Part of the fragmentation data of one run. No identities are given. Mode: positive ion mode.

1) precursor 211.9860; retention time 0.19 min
84.9597:100 86.9937:25 158.9280:22 110.0087:21 68.9832:20 128.0201:18 102.9703:16 105.0025:16 140.9178:14 146.0328:11 82.0128:10 176.9378:9 87.9940:7 120.9799:7

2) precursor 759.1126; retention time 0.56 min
622.0277:100 121.0646:38 623.0312:18 138.0911:16

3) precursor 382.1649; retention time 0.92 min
202.0386:100 184.0281:95 220.0493:35 283.0963:17 156.0335:11 203.0423:9 84.9601:7 138.0243:7 185.0312:7 174.0422:7 301.1064:5 284.0998:4

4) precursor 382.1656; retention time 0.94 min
184.0285:100 202.0385:95 220.0497:38 283.0966:14 156.0334:10 174.0443:8 185.0309:7 203.0423:6 84.9601:5 138.0211:5 301.1059:4 192.0555:4

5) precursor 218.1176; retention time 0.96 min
137.0598:100 122.0576:69 146.0650:42 138.0232:34 156.0336:31 128.0549:29 174.0440:24 119.0507:13 192.0531:11 100.0754:9 172.0057:4 178.0911:4 153.9963:3 156.0118:3

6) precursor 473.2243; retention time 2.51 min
223.0711:100 195.0765:59 224.0741:16 294.1442:11 322.1392:11 116.0701:10 196.0806:8 232.1452:4 122.0603:4 120.0455:3

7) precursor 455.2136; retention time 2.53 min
223.0710:100 195.0766:76 224.0741:25 116.0700:11 237.1196:10 196.0830:8 149.0707:7 161.0728:6 110.0726:6 139.0534:5 173.0871:5 132.0691:5

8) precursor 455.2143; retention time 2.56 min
223.0714:100 195.0765:77 224.0749:13 116.0694:9 196.0817:8 294.1433:7 322.1404:7 132.0645:5 232.1466:4 166.0528:3

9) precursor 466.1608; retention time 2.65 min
466.1615:100 169.0967:43 201.0679:18 323.1570:17 355.1264:16 240.1689:15 424.1483:13 136.0753:11 183.1102:10 448.1486:10 267.0281:10 322.1534:10 407.1255:9 326.2215:8

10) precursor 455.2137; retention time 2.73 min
223.0707:100 195.0767:81 224.0748:17 116.0719:13 294.1450:12 196.0814:10 322.1420:6 166.0498:5 167.0800:4 295.1494:4 161.0702:3 232.1450:3

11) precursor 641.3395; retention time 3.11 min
261.1232:100 235.1437:34 206.1172:32 234.1137:29 360.1913:26 217.1539:21 244.0964:21 127.0855:17 262.1263:16 136.0753:15 72.0812:13 477.2726:11 233.1303:11 157.0990:9

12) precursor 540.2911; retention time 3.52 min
120.0803:100 316.1864:28 199.1070:25 513.3150:25 267.1496:21 215.1392:17 171.1115:15 129.1032:14 86.0939:13 173.1273:13 295.1429:12 219.1359:10 201.1245:10 249.1256:9

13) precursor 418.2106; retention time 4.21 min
295.1437:100 294.1366:16 296.1469:14 165.0890:11 126.0910:6 235.1197:4

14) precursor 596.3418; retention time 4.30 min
344.1715:100 343.1657:47 345.1732:46 593.3292:26 468.2471:14 469.2543:13 594.3334:11 346.1764:6 470.2617:5

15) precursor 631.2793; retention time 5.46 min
631.2788:100 347.1260:74 365.1388:72 329.1180:56 506.1922:38 330.1202:27 508.2190:27 348.1326:16 341.1189:11 140.0671:11 359.1282:11 366.1419:10 400.1361:10 507.1941:10

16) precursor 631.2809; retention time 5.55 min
347.1308:100 631.2834:100 365.1378:91 329.1198:55 508.2072:46 506.1924:22 330.1169:15 366.1430:15 401.1407:13 509.2104:13 258.0201:13 348.1322:13 341.1152:12 359.1248:11

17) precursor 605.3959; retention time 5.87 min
426.2530:100 408.2416:78 426.7554:60 409.2495:42 445.2274:39 408.7426:36 417.2467:31 427.2156:26 325.2528:24 427.2552:22 371.2557:21 400.2442:18 417.7525:15 418.2540:11

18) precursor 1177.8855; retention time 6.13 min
357.2794:100 358.2825:26 375.2897:18 785.5925:14 786.5956:7 339.2689:6 376.2928:5 359.2857:3

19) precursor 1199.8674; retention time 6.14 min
415.2824:100 416.2859:26 807.5742:17 433.2931:13 413.2665:10 808.5776:9 417.2890:4 434.2964:3

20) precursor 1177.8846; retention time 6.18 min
357.2798:100 358.2826:29 375.2896:15 373.2744:9 355.2644:7 785.5916:7 339.2692:7 359.2861:4 376.2935:4 783.5762:4 786.5963:3 374.2786:3

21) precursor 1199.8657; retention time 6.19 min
413.2667:100 415.2813:51 414.2697:33 416.2862:13 433.2946:7 807.5763:6

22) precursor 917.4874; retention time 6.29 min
917.4884:100 790.0131:2

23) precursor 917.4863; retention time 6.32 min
917.4901:100 169.0483:1

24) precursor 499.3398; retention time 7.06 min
499.3400:100 451.2736:45 415.2544:43 433.2630:29 397.2433:16 416.2537:9 452.2757:9 434.2658:8 497.3577:5

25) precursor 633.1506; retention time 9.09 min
633.1488:100 357.0719:11 355.0755:9 123.0428:7 223.0643:6 197.0786:5 356.0688:5 301.0596:4 251.1271:4 269.0046:4 631.4680:3 235.1312:3 285.0149:3

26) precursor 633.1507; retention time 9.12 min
633.1484:100 631.4945:10 225.0442:9 287.0068:7 223.0613:6 285.0126:6 357.0667:6 356.0759:5 80.9472:5

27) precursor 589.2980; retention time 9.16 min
301.1548:100 302.1592:30 123.0425:13 184.8901:8 193.0819:6 587.5507:6

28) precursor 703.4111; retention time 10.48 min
671.3860:100 672.3860:49 703.4085:39 645.3688:13 181.0840:9 267.1164:9 701.4293:9 483.2350:8 251.1235:8 309.1645:8 397.1856:8 673.3912:7 685.4012:7 179.1031:7

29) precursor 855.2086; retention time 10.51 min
855.2053:100 355.0688:33 357.0686:22 356.0721:20 373.0961:19 358.0675:13 299.0634:12 371.1031:11 372.1044:11 285.0058:10 359.0235:10 430.0897:10 361.0255:9 431.0879:9

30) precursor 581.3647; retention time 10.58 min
581.3651:100 123.0407:14 179.0683:9 209.0804:9 281.1324:9 579.3547:9 177.0853:8 181.0880:7 283.1151:7 180.0719:7 203.0322:6 579.3172:6 80.9517:6

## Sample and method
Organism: Acinonyx jubatus
MS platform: maXis
Study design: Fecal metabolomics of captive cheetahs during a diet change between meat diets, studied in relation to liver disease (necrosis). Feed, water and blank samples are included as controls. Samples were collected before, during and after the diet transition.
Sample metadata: health: healthy; time: DAY 6; method: C18 positive ESI maXis; material: feces; treatment: diet change to new meat diet
Title: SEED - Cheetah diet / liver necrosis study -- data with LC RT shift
